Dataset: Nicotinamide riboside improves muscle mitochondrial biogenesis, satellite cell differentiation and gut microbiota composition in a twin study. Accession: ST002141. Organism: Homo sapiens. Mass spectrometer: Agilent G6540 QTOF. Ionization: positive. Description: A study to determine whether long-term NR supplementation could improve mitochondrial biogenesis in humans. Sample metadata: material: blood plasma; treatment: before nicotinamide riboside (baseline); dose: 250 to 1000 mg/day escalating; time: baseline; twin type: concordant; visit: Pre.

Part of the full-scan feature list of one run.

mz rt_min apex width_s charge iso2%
255.945 8.15 6.3e3 7 - -
214.918 8.15 4.8e3 7 - -
448.834 8.15 2.5e3 4 - -
318.877 8.15 2.2e3 6 - -
420.006 8.40 3.0e3 4 - -
194.118 9.72 5.9e3 243 - -
192.138 10.54 3.5e3 133 - -
436.342 10.55 2.8e3 121 - -
391.284 10.62 7.5e3 127 1 9
383.399 10.64 2.4e3 77 1 -
195.123 10.67 5.1e3 42 - -
537.535 10.69 2.1e3 6 1 -
663.453 10.70 7.3e3 4 1 12
565.566 10.72 2.1e3 5 1 -
604.385 11.01 4.0e3 21 - -
212.144 11.57 2.2e3 75 - -
604.385 12.43 5.4e3 2 1 -
